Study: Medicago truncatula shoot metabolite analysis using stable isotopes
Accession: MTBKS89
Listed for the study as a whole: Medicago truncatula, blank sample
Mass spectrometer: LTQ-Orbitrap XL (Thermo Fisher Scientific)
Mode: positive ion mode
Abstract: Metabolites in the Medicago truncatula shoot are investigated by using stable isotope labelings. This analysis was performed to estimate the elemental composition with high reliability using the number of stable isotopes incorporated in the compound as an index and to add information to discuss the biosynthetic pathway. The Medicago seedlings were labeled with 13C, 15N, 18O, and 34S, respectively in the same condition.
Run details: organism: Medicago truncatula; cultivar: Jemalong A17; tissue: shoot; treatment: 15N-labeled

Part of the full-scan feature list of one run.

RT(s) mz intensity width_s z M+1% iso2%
304 125.986 3.6e5 7 - - -
308 151.035 6.0e5 15 1 6 16
308 167.013 2.7e5 16 1 6 -
308 119.107 1.5e5 17 1 9 7
308 102.034 1.3e5 15 - - -
310 110.009 3.7e5 10 1 4 15
310 134.094 3.0e5 12 1 4 14
310 132.126 2.6e5 9 - - -
310 117.044 2.2e5 19 1 6 -
310 158.003 1.8e5 16 - - -
310 186.956 1.4e5 16 - - -
310 117.081 1.3e5 12 - - -
310 324.247 1.3e5 10 1 12 17
310 132.004 1.2e5 16 - - -
311 135.091 6.7e5 12 1 6 -
311 148.110 5.9e5 7 1 8 31
311 133.097 4.6e5 8 1 7 4
311 125.986 4.2e5 10 1 4 -
311 131.083 4.1e5 10 1 5 12
311 391.285 3.6e5 18 1 26 -
311 133.123 3.5e5 8 - - -
311 113.133 2.1e5 15 1 10 -
311 130.086 1.8e5 12 - - -
311 119.064 1.4e5 19 - - -
311 117.068 1.2e5 10 - - -
313 163.133 3.5e5 15 1 9 -
315 195.088 3.3e5 15 1 7 -
315 171.149 1.9e5 17 1 11 -
315 208.191 1.4e5 13 1 12 -
315 179.070 1.2e5 18 1 16 -
316 114.103 3.6e5 10 - - -
316 103.050 2.1e5 17 - - -
318 185.115 1.2e5 11 - - -
319 153.111 2.5e5 15 - - -
319 125.034 1.7e5 9 - - -
321 242.926 3.6e5 15 - - -
321 174.938 3.4e5 19 - - -
321 394.875 1.8e5 16 - - -
321 630.786 1.4e5 13 - - -
322 410.849 5.9e5 18 1 6 -
322 326.887 3.9e5 18 - - -
322 646.760 3.1e5 16 - - -
322 562.798 2.8e5 18 - - -
322 478.837 2.7e5 15 - - -
322 714.747 1.5e5 8 - - -
322 798.709 1.5e5 16 - - -
322 882.671 1.4e5 15 - - -
322 321.034 1.4e5 12 - - -
322 261.251 1.3e5 24 - - -
324 114.103 5.3e5 10 - - -
324 117.094 1.6e5 18 - - -
325 173.073 3.0e5 12 - - -
325 260.898 2.3e5 21 - - -
325 836.614 1.4e5 6 - - -
325 534.713 1.4e5 6 - - -
325 264.856 1.3e5 6 - - -
325 618.675 1.2e5 6 - - -
325 172.076 1.2e5 13 - - -
327 295.193 6.1e5 21 1 16 7
327 212.843 5.8e5 6 - - -
327 364.792 4.3e5 6 - - -
327 296.804 3.6e5 6 - - -
327 448.753 3.6e5 6 - - -
327 280.830 3.6e5 6 - - -
327 380.766 3.2e5 6 - - -
327 196.869 3.1e5 6 - - -
327 532.715 2.9e5 7 - - -
327 432.779 2.8e5 6 - - -
327 516.741 2.7e5 6 - - -
327 600.703 2.4e5 6 - - -
327 616.677 2.3e5 7 - - -
327 348.818 2.0e5 6 - - -
327 464.727 2.0e5 7 - - -
327 684.664 2.0e5 6 - - -
327 668.690 1.7e5 6 - - -
327 768.626 1.6e5 6 - - -
327 700.638 1.5e5 7 - - -
327 584.729 1.5e5 6 - - -
327 294.196 1.5e5 19 - - -
327 852.588 1.5e5 6 - - -
327 500.767 1.4e5 6 - - -
327 450.752 1.3e5 6 - - -
327 752.652 1.3e5 7 - - -
327 298.184 1.3e5 18 - - -
327 548.689 1.2e5 7 - - -
328 299.181 1.6e5 19 - - -
328 108.949 1.4e5 21 - - -
330 494.811 6.7e5 19 - - -
330 578.772 6.2e5 18 1 7 33
330 730.721 2.8e5 15 - - -
330 898.644 2.6e5 18 - - -
330 982.606 2.4e5 16 1 21 69
330 496.809 1.8e5 19 - - -
330 966.632 1.4e5 15 - - -
330 412.847 1.3e5 16 - - -
330 839.643 1.2e5 10 1 52 -
331 662.734 6.6e5 18 1 12 38
331 746.695 6.4e5 16 1 13 41
331 830.657 5.6e5 15 1 19 63
331 998.580 3.6e5 10 1 30 70
331 344.860 3.1e5 18 - - -
331 814.683 2.7e5 16 - - -
331 900.643 1.7e5 15 - - -
331 1066.568 1.5e5 13 - - -
331 816.681 1.4e5 16 - - -
331 755.681 1.3e5 10 - - -
331 888.612 1.2e5 9 - - -
331 850.627 1.2e5 12 - - -
331 1068.566 1.2e5 15 - - -
333 846.631 7.8e5 12 1 30 66
333 914.618 4.5e5 12 1 28 76
333 1014.554 3.9e5 10 1 36 82
333 1082.542 1.9e5 12 1 31 81
333 855.617 1.9e5 9 1 63 39
333 805.649 1.8e5 10 1 63 -
333 770.656 1.7e5 7 - - -
333 854.618 1.4e5 9 - - -
333 797.662 1.4e5 7 1 56 -
333 720.689 1.3e5 9 - - -
333 896.598 1.3e5 6 - - -
333 898.598 1.2e5 6 - - -
333 881.624 1.2e5 10 1 63 -
333 796.663 1.2e5 7 - - -
333 934.588 1.2e5 12 - - -
334 862.605 7.6e5 10 1 31 79
334 930.593 5.5e5 12 1 39 80
334 1030.528 3.2e5 9 1 28 82
334 813.636 2.4e5 9 1 65 20
334 530.755 2.2e5 12 - - -
334 1098.516 2.1e5 12 1 45 105
334 729.675 2.0e5 7 1 57 -
334 771.656 1.8e5 9 1 74 -
334 737.662 1.8e5 7 1 62 -
334 812.637 1.8e5 9 - - -
334 446.793 1.7e5 13 - - -
334 804.650 1.7e5 9 - - -
334 698.678 1.6e5 10 - - -
334 905.585 1.5e5 6 - - -
334 1116.488 1.5e5 9 - - -
334 981.560 1.5e5 6 - - -
334 736.662 1.5e5 7 - - -
334 1114.490 1.4e5 7 - - -
334 866.601 1.4e5 12 - - -
334 787.629 1.4e5 7 - - -
334 939.579 1.3e5 9 1 75 -
334 686.695 1.3e5 9 - - -
334 889.611 1.3e5 9 - - -
334 687.694 1.3e5 10 1 67 -
334 682.704 1.3e5 12 - - -
334 766.665 1.2e5 12 - - -
334 950.563 1.2e5 9 - - -
336 710.656 7.3e5 10 - - -
336 794.617 5.1e5 10 1 11 68
336 946.567 4.6e5 10 1 23 102
336 294.844 3.5e5 12 - - -
336 878.579 3.4e5 9 - - -
336 546.729 2.8e5 12 - - -
336 880.577 2.5e5 10 - - -
336 462.767 2.2e5 10 - - -
336 962.540 2.0e5 7 - - -
336 614.716 1.9e5 10 - - -
336 286.989 1.9e5 13 - - -
336 821.623 1.8e5 7 1 46 34
336 782.639 1.6e5 10 - - -
336 964.539 1.6e5 7 - - -
336 820.624 1.6e5 6 - - -
336 630.690 1.3e5 10 - - -
336 745.649 1.2e5 7 - - -
336 1034.525 1.2e5 7 - - -
336 829.610 1.2e5 7 - - -
336 714.651 1.2e5 9 - - -
336 798.613 1.2e5 7 - - -
336 744.650 1.2e5 4 - - -
336 828.611 1.1e5 7 - - -
337 164.074 6.6e5 16 - - -
337 712.654 4.6e5 10 - - -
337 140.011 3.2e5 12 - - -
337 202.030 3.1e5 12 - - -
337 429.241 2.8e5 28 - - -
337 168.930 1.7e5 15 - - -
337 210.883 1.5e5 13 - - -
337 370.951 1.5e5 15 - - -
337 651.797 1.3e5 6 - - -
337 378.806 1.3e5 13 - - -
339 231.989 5.8e5 7 - - -
339 234.980 4.2e5 6 - - -
339 483.874 1.4e5 7 - - -
340 194.033 6.8e5 7 - - -
340 197.024 5.6e5 9 - - -
340 195.030 3.9e5 6 - - -
340 196.027 1.5e5 7 - - -
342 214.072 7.6e5 5 - - -
342 190.157 7.0e5 6 - - -
342 158.071 2.7e5 13 - - -
343 201.089 7.7e5 7 - - -
343 117.068 6.4e5 7 - - -
343 315.040 4.3e5 5 - - -
343 161.084 3.9e5 4 - - -
343 133.089 3.8e5 5 - - -
343 188.621 2.8e5 17 - - -
343 188.617 2.6e5 17 - - -
343 188.629 2.4e5 20 - - -
343 188.625 2.3e5 20 - - -
343 188.633 2.3e5 20 - - -
343 188.637 2.3e5 18 - - -
343 188.609 2.0e5 18 - - -
343 314.043 1.6e5 5 - - -
343 188.601 1.5e5 18 - - -
343 188.653 1.4e5 20 - - -
343 577.380 1.4e5 7 - - -
343 473.117 1.2e5 11 - - -
346 157.074 5.5e5 14 - - -
346 174.012 1.6e5 5 - - -
347 175.009 5.9e5 5 - - -
347 174.014 4.0e5 7 - - -
347 106.050 2.4e5 7 - - -
347 577.257 1.4e5 15 - - -
347 133.055 1.2e5 10 - - -
347 621.706 1.2e5 8 - - -
348 602.228 5.2e5 8 2 106 -
348 937.848 4.9e5 7 2 134 -
348 936.850 4.0e5 8 - - -
348 868.829 3.3e5 6 2 81 -
348 670.749 2.9e5 11 - - -
348 935.354 2.3e5 7 2 103 -
348 537.700 2.3e5 6 2 91 -
348 735.280 2.2e5 7 - - -
348 133.057 1.4e5 10 - - -
348 1205.776 1.3e5 7 - - -
348 133.065 1.3e5 7 - - -
348 577.228 1.3e5 8 - - -
350 603.225 7.6e5 8 2 49 -
350 936.352 7.3e5 7 - - -
350 802.304 6.9e5 8 2 49 -
350 534.706 6.6e5 8 - - -
350 534.207 5.7e5 8 - - -
350 400.159 4.5e5 8 - - -
350 936.684 4.5e5 7 3 127 -
350 802.636 4.0e5 6 3 113 -
350 758.618 3.1e5 6 3 102 -
350 601.729 3.0e5 7 - - -
350 1072.395 2.9e5 8 - - -
350 1070.899 2.8e5 7 2 176 -
350 980.702 2.6e5 6 3 155 -
350 938.846 2.4e5 7 2 118 -
350 1069.403 2.3e5 6 - - -
350 1002.380 2.2e5 7 2 91 -
350 1137.923 2.2e5 6 2 84 -
350 1160.429 2.2e5 6 - - -
350 533.210 2.0e5 9 - - -
350 1025.053 1.9e5 6 3 152 -
350 601.231 1.7e5 7 - - -
350 188.645 1.6e5 20 - - -
350 399.162 1.4e5 11 - - -
350 800.563 1.4e5 13 - - -
350 133.066 1.4e5 7 - - -
350 1114.751 1.3e5 6 3 160 -
350 1069.735 1.2e5 6 3 168 -
350 970.008 1.2e5 7 - - -
350 681.282 1.2e5 14 - - -
351 668.255 4.6e5 8 2 70 -
351 803.799 3.8e5 7 1 58 -
351 735.778 3.6e5 8 2 102 -
351 891.337 2.8e5 6 3 145 -
351 200.141 2.5e5 15 - - -
351 188.613 2.2e5 18 - - -
351 133.063 2.2e5 20 - - -
351 936.019 2.1e5 6 - - -
351 577.149 2.0e5 11 - - -
351 188.641 1.9e5 18 - - -
351 1014.359 1.8e5 7 3 115 -
351 133.064 1.7e5 11 - - -
351 577.092 1.5e5 11 - - -
351 188.649 1.5e5 17 - - -
351 846.322 1.4e5 7 3 144 -
351 577.246 1.4e5 13 - - -
351 188.605 1.4e5 20 - - -
351 577.186 1.2e5 18 - - -
351 576.930 1.2e5 16 - - -
351 458.063 1.1e5 17 - - -
352 151.073 6.4e5 9 - - -
352 135.065 6.1e5 10 - - -
352 135.045 5.2e5 10 - - -
352 135.067 4.5e5 9 - - -
352 116.034 3.3e5 11 - - -
352 405.127 3.3e5 6 - - -
352 134.053 3.2e5 11 - - -
352 404.130 2.7e5 6 - - -
352 281.117 2.4e5 4 - - -
352 785.764 1.9e5 13 1 66 -
352 577.030 1.8e5 21 - - -
352 968.677 1.7e5 10 - - -
352 577.010 1.4e5 17 3 127 -
352 924.994 1.4e5 7 3 115 -
352 577.138 1.3e5 14 - - -
352 577.126 1.3e5 10 - - -
352 577.102 1.3e5 16 - - -
354 584.691 3.8e5 6 2 63 -
354 134.045 3.7e5 9 - - -
354 501.128 3.6e5 9 - - -
354 634.178 3.3e5 9 - - -
354 585.688 3.0e5 9 2 38 -
354 718.739 2.4e5 9 2 57 -
354 500.131 2.4e5 10 - - -
354 768.226 2.4e5 9 1 67 -
354 651.216 2.1e5 10 2 98 -
354 499.134 2.1e5 9 - - -
354 441.098 1.8e5 19 - - -
354 767.229 1.7e5 7 - - -
354 717.742 1.4e5 10 - - -
354 852.290 1.4e5 10 1 69 -
354 919.813 1.3e5 11 2 94 -
354 766.232 1.2e5 6 - - -
354 632.184 1.2e5 9 - - -
355 117.044 4.5e5 19 - - -
355 381.106 3.9e5 13 - - -
355 633.181 2.8e5 7 - - -
355 367.080 2.5e5 9 - - -
355 584.193 2.2e5 10 - - -
355 440.101 1.6e5 16 - - -
357 281.124 2.9e5 7 - - -
358 282.121 5.6e5 7 1 12 -
358 187.027 3.2e5 9 - - -
358 405.151 1.6e5 9 - - -
360 318.121 4.4e5 6 - - -
360 319.118 2.7e5 7 - - -
360 297.108 1.8e5 7 - - -
360 251.079 1.3e5 10 - - -
361 223.027 2.6e5 7 - - -
361 222.030 2.6e5 7 - - -
361 122.071 1.4e5 4 - - -
361 188.067 1.2e5 7 - - -
361 405.027 1.2e5 10 - - -
361 174.014 1.2e5 10 - - -
363 120.066 5.5e5 10 - - -
363 102.055 3.6e5 28 - - -
363 295.119 2.8e5 6 - - -
363 179.081 1.5e5 6 - - -
363 639.225 1.5e5 6 - - -
363 291.130 1.5e5 7 - - -
363 173.056 1.5e5 12 - - -
363 653.204 1.3e5 7 - - -
363 351.115 1.2e5 9 - - -
364 148.061 6.6e5 6 - - -
364 135.078 3.3e5 13 - - -
364 122.071 3.1e5 6 - - -
364 249.037 2.9e5 6 - - -
364 190.132 2.4e5 7 - - -
364 345.129 2.2e5 6 - - -
364 333.145 2.0e5 6 - - -
364 253.105 2.0e5 7 - - -
364 266.160 2.0e5 7 - - -
364 267.157 1.6e5 9 - - -
364 436.343 1.3e5 10 - - -
364 491.151 1.3e5 10 - - -
366 210.967 3.0e5 6 - - -
366 113.000 1.8e5 6 - - -
366 477.172 1.6e5 7 1 23 -
366 144.048 1.4e5 10 - - -
366 345.015 1.3e5 6 - - -
366 194.993 1.3e5 6 - - -
366 235.022 1.3e5 6 - - -
366 308.944 1.2e5 9 - - -
367 258.110 2.8e5 10 1 11 -
367 163.133 2.4e5 54 - - -
369 131.047 7.9e5 6 - - -
369 134.081 2.4e5 9 - - -
369 283.105 2.3e5 9 - - -
369 187.014 1.6e5 6 - - -
369 259.107 1.2e5 9 - - -
369 491.174 1.1e5 6 - - -
371 272.197 3.5e5 6 - - -
371 273.194 2.8e5 6 - - -
371 264.098 2.6e5 7 - - -
371 161.071 2.0e5 4 - - -
371 271.200 1.1e5 6 - - -
373 167.050 4.2e5 7 - - -
373 177.100 2.1e5 6 - - -
373 217.050 1.4e5 6 - - -
373 291.097 1.3e5 6 - - -
373 289.103 1.3e5 6 - - -
373 166.053 1.2e5 7 - - -
373 141.055 1.1e5 9 - - -
374 109.028 3.3e5 10 1 6 -
374 352.340 2.2e5 72 - - -
374 127.039 2.0e5 12 1 7 -
374 177.076 1.9e5 10 - - -
374 146.113 1.4e5 6 - - -
376 153.076 2.3e5 12 1 6 -
376 135.066 1.3e5 7 1 10 -
377 118.027 3.5e5 12 - - -
377 137.034 3.2e5 9 - - -
377 117.030 1.9e5 11 - - -
377 149.045 1.1e5 7 - - -
379 147.078 1.6e5 8 - - -
380 309.147 4.0e5 8 - - -
380 312.107 3.2e5 15 1 8 18
380 308.150 1.8e5 8 - - -
382 134.056 7.6e5 11 1 10 -
382 540.139 6.0e5 8 - - -
